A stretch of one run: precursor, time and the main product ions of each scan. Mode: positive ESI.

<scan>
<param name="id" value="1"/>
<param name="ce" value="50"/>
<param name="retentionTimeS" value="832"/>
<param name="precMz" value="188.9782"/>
<masses>163.1832 105.1040 78.6910 72.3619 66.9026 60.6366 42.8205</masses>
<heights>89 75 81 73 84 77 100</heights>
</scan>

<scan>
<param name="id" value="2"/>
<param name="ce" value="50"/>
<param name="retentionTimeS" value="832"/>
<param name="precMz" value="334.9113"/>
<masses>249.3499 140.3469 69.3474 60.4240</masses>
<heights>100 88 80 72</heights>
</scan>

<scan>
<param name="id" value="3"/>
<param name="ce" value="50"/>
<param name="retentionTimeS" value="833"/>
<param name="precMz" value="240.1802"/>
<masses>94.5524 67.8511</masses>
<heights>97 100</heights>
</scan>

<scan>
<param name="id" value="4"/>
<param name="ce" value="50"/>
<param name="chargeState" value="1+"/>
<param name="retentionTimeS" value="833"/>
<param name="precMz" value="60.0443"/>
<masses>60.0443 43.0178 42.0337 41.9539</masses>
<heights>100 35 2 1</heights>
</scan>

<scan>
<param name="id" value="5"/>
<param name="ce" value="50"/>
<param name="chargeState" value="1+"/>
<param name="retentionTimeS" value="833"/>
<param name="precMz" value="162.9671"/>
<masses>119.1310 68.8693</masses>
<heights>86 100</heights>
</scan>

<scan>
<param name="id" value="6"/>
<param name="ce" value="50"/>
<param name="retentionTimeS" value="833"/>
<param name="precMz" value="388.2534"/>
<masses>339.7113 171.6475 132.3259 101.8401 85.8601 68.6478</masses>
<heights>100 83 89 78 88 95</heights>
</scan>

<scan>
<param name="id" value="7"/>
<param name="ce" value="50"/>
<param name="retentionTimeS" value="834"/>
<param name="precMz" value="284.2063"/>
<masses>182.6560 98.9426 83.3714 76.5251 72.4491 58.5630</masses>
<heights>80 100 76 94 82 77</heights>
</scan>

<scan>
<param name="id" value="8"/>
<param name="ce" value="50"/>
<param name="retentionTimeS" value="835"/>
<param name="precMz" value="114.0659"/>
<masses>114.0665 72.0808 59.9711 44.0494</masses>
<heights>99 27 12 100</heights>
</scan>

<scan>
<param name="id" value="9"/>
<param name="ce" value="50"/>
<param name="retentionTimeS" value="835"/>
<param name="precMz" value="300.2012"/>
<masses>240.9019 106.5743 55.8554 52.0141</masses>
<heights>100 89 96 96</heights>
</scan>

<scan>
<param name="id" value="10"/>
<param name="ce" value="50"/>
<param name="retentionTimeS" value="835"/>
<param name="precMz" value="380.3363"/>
<masses>279.8922 218.5996 157.3702 90.3745 89.5946</masses>
<heights>81 100 83 88 85</heights>
</scan>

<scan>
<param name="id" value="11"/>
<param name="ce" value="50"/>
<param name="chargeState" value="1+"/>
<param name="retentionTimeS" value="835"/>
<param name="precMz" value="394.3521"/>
<masses>172.8640 74.9718 58.5341</masses>
<heights>78 100 90</heights>
</scan>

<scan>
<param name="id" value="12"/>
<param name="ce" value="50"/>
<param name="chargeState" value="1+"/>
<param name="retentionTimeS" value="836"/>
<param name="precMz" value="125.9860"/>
<masses>95.2783 86.9667 84.9601 69.3778 65.3354</masses>
<heights>73 63 100 64 90</heights>
</scan>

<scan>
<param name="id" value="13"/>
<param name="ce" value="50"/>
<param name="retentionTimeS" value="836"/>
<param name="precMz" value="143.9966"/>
<masses>136.5061 122.0318 85.6254 72.0809</masses>
<heights>24 25 26 100</heights>
</scan>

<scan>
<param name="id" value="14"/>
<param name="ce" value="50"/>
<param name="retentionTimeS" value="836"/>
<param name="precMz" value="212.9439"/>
<masses>171.3915 128.5253 127.9216 109.5635 105.1408 103.8825 70.4207</masses>
<heights>80 81 91 83 94 100 88</heights>
</scan>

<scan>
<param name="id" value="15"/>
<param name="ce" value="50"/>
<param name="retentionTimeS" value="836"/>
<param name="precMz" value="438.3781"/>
<masses>160.0417 76.8720 65.1759</masses>
<heights>96 100 93</heights>
</scan>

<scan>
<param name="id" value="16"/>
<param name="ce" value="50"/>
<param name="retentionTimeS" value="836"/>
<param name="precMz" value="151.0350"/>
<masses>106.7992 102.9942 72.6970 57.4889 51.3898 51.2968 47.9867 45.0335 43.8565</masses>
<heights>30 28 28 28 21 26 22 100 26</heights>
</scan>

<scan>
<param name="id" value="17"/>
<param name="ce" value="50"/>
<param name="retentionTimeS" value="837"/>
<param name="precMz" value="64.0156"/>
<masses>61.0456 56.5611 48.3404</masses>
<heights>87 100 98</heights>
</scan>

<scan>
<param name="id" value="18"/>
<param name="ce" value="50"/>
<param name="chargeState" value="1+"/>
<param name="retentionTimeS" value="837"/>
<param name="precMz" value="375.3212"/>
<masses>224.7431 152.2404 101.0090 94.6329</masses>
<heights>92 86 81 100</heights>
</scan>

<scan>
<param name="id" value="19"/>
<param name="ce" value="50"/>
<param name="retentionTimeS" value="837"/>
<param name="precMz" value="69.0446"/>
<masses>69.0446</masses>
<heights>100</heights>
</scan>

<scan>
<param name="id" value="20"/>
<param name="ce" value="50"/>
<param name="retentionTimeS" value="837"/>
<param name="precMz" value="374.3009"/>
<masses>254.6333 244.0460 98.5176 83.4526 69.4675 66.6210 64.5518</masses>
<heights>100 95 90 94 80 94 83</heights>
</scan>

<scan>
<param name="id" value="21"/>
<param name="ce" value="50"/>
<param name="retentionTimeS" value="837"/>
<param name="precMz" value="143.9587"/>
<masses>138.0108 100.9747 92.9186 72.0809 68.0670</masses>
<heights>52 46 50 100 47</heights>
</scan>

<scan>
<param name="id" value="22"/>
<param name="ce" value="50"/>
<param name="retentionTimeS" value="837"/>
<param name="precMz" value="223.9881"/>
<masses>216.9955 206.9845 197.8837 172.8451 149.1044 133.1630 133.1492 125.9923 117.9610 103.0802 102.0684 98.1332 95.8592 82.9751 82.0128 81.0604 59.0106 58.0460 52.9023</masses>
<heights>79 91 84 88 80 79 100 77 84 76 87 86 76 78 77 74 88 81 78</heights>
</scan>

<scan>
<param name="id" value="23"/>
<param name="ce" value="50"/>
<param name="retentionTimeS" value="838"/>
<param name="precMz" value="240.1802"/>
<masses>151.9999 108.9429 54.7910</masses>
<heights>94 93 100</heights>
</scan>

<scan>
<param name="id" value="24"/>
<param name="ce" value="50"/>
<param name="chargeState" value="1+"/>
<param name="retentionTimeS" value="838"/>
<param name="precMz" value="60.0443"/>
<masses>60.0443 43.0178 42.0338</masses>
<heights>100 38 2</heights>
</scan>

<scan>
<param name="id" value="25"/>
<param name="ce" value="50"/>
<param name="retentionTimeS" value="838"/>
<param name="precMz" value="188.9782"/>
<masses>124.0446 109.2866 95.5197 59.5403 46.2558 44.9895 43.0259</masses>
<heights>90 100 100 95 98 90 89</heights>
</scan>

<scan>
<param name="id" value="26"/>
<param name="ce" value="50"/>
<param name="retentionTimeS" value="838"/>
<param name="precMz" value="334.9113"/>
<masses>226.1611 139.9804 139.9263 88.0707</masses>
<heights>92 89 96 100</heights>
</scan>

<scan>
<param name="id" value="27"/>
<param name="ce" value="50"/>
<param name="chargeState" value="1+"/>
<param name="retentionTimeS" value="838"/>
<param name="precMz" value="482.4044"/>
<masses>209.1755 178.9538 89.0601 80.0771 71.8890</masses>
<heights>70 75 100 66 67</heights>
</scan>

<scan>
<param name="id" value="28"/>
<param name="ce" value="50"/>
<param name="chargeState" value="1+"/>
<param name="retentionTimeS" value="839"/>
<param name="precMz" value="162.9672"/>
<masses>147.9506 106.2488 81.0113 41.0527</masses>
<heights>83 92 100 90</heights>
</scan>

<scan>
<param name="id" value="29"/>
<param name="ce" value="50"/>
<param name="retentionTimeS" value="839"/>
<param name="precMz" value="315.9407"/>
<masses>237.4915 174.3429 61.9129 56.8545</masses>
<heights>97 88 92 100</heights>
</scan>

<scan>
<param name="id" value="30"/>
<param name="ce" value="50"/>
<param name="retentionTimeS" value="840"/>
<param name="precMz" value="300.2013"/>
<masses>95.7048 63.2042 54.9051 51.8909</masses>
<heights>71 100 78 81</heights>
</scan>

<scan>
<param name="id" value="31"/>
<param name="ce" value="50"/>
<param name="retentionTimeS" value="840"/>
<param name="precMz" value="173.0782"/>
<masses>73.7658</masses>
<heights>100</heights>
</scan>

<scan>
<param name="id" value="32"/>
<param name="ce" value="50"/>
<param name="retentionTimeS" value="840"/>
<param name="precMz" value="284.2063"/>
<masses>224.6387 202.7230 107.8338 94.2701 54.8921</masses>
<heights>100 82 86 97 84</heights>
</scan>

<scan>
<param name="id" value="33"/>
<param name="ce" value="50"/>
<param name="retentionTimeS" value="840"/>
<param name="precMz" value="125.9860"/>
<masses>84.9599 84.0648 70.9767 44.0495</masses>
<heights>100 66 69 60</heights>
</scan>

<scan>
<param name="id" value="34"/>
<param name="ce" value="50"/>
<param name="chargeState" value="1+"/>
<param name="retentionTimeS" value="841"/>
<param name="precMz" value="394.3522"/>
<masses>94.4532 94.0267 89.8063 85.6739 69.8889 69.5872 60.8519 56.6720</masses>
<heights>91 83 81 78 74 100 73 74</heights>
</scan>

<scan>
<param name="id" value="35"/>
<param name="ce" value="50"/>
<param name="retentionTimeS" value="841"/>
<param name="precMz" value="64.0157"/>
<masses>40.5728</masses>
<heights>100</heights>
</scan>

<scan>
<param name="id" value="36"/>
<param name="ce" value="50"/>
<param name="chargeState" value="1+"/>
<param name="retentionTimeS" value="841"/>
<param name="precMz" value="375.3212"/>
<masses>104.7355 95.1277 86.4272 80.9721 52.9052</masses>
<heights>100 94 97 100 93</heights>
</scan>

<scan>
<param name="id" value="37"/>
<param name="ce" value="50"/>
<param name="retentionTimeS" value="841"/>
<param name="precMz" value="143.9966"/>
<masses>122.9331 73.8831 72.0809 70.8949 50.0299</masses>
<heights>59 54 100 53 54</heights>
</scan>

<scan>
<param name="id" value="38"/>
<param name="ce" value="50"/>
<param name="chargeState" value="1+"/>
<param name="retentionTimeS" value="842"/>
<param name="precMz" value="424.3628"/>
<masses>166.0324 131.5969 106.2646 63.6524 59.4487</masses>
<heights>85 100 74 87 73</heights>
</scan>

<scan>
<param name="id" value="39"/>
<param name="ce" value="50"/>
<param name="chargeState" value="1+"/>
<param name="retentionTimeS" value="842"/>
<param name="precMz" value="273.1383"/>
<masses>212.0217 180.0807 167.0728 162.0653</masses>
<heights>37 100 49 42</heights>
</scan>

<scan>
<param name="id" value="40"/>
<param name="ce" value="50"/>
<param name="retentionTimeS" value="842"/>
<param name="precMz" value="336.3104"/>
<masses>217.5803 100.9794 73.8973 69.7379 68.0657 65.7306 65.4863 51.5621</masses>
<heights>100 82 78 69 84 83 77 78</heights>
</scan>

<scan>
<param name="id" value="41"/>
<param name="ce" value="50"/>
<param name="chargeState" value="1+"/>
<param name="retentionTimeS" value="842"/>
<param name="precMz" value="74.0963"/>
<masses>74.0964 46.0651</masses>
<heights>100 11</heights>
</scan>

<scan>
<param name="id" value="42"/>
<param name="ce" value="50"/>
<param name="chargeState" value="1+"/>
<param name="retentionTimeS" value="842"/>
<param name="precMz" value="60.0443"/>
<masses>60.0444 47.2676 43.0178 42.0338</masses>
<heights>100 1 37 1</heights>
</scan>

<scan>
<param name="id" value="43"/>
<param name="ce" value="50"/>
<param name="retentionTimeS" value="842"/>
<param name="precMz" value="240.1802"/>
<masses>193.2401 74.1588 58.8623</masses>
<heights>96 100 99</heights>
</scan>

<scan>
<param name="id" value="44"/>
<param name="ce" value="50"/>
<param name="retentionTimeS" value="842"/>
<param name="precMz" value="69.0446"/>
<masses>69.0447 64.2407</masses>
<heights>100 12</heights>
</scan>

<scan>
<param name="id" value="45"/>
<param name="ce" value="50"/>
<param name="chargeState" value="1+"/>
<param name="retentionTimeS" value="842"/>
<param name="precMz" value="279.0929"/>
<masses>96.3320 94.5833 89.9624 89.8397 74.2255 65.8698</masses>
<heights>98 94 94 100 94 84</heights>
</scan>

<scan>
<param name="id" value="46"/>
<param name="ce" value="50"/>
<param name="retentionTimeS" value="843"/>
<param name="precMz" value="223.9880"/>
<masses>213.7509 125.8421 109.3082 107.7785 96.1616 77.6773 67.2885</masses>
<heights>100 86 75 77 76 78 77</heights>
</scan>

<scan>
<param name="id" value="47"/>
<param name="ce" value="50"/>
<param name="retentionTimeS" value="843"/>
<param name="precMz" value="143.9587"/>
<masses>101.6567 89.7154 73.1177 72.0808 58.3492</masses>
<heights>36 38 37 100 42</heights>
</scan>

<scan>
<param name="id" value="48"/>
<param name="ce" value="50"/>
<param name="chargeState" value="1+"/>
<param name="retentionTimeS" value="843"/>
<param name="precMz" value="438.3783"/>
<masses>406.1789 62.1203 52.8243 51.6827</masses>
<heights>82 90 85 100</heights>
</scan>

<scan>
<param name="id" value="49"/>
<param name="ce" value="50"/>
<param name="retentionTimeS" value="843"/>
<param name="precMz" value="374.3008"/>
<masses>268.6268 140.3270 127.4325 105.1133 67.7641 60.2957 50.6930</masses>
<heights>90 89 100 90 84 97 81</heights>
</scan>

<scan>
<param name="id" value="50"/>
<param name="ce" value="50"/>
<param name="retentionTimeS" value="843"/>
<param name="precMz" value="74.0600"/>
<masses>74.0599 46.0651</masses>
<heights>15 100</heights>
</scan>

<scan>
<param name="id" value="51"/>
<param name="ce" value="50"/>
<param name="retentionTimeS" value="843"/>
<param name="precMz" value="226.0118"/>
<masses>150.6642 83.7543 58.0534 56.1820</masses>
<heights>82 100 95 83</heights>
</scan>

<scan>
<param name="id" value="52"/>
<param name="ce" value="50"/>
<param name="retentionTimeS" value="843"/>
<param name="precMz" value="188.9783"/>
<masses>147.1737 131.0312 77.0299 55.3627 46.6669</masses>
<heights>87 88 100 89 99</heights>
</scan>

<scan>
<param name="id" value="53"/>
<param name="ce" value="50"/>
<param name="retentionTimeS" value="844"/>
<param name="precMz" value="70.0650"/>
<masses>70.0653 46.8338</masses>
<heights>100 21</heights>
</scan>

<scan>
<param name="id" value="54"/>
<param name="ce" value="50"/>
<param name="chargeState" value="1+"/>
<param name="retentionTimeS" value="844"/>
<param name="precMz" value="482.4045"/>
<masses>234.7441 176.5634 111.1790 55.6224</masses>
<heights>95 97 93 100</heights>
</scan>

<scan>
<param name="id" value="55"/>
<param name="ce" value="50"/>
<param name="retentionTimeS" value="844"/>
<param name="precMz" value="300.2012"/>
<masses>297.1740 289.1170 249.1300 192.0208 177.1084 172.0154 156.8403 152.9460 149.1889 144.9352 135.1697 122.1275 118.8936 109.8985 102.9863 93.9675 73.9979 66.9283 63.0384 62.0922 54.9740 54.0387</masses>
<heights>72 93 78 85 72 74 87 86 85 100 83 73 81 81 93 85 76 72 72 84 75 81</heights>
</scan>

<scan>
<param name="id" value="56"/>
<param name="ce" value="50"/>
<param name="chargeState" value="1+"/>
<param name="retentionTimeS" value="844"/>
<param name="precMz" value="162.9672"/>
<masses>93.5292 88.0474 55.3811 47.0326</masses>
<heights>100 87 96 89</heights>
</scan>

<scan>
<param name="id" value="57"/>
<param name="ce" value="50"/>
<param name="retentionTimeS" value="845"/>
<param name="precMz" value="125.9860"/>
<masses>113.3638 84.9598 57.6419 55.3073 51.7848 47.0761 44.5854</masses>
<heights>66 100 68 64 58 60 79</heights>
</scan>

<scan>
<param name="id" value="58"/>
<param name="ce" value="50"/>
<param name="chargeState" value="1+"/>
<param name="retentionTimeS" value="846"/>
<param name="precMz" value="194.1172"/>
<masses>194.1171 135.0441 112.9334 107.0492 58.0650</masses>
<heights>48 100 6 26 34</heights>
</scan>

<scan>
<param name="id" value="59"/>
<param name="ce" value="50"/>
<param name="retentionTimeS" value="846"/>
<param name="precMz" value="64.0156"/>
<masses>47.6148 44.2887</masses>
<heights>86 100</heights>
</scan>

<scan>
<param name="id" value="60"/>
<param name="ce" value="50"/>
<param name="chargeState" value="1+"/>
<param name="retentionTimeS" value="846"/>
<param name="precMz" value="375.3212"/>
<masses>88.4629 74.3304 64.1214 59.7504 56.2528</masses>
<heights>90 85 77 88 100</heights>
</scan>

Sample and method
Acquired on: Thermo Orbitrap Exploris 240
Run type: blank
Project: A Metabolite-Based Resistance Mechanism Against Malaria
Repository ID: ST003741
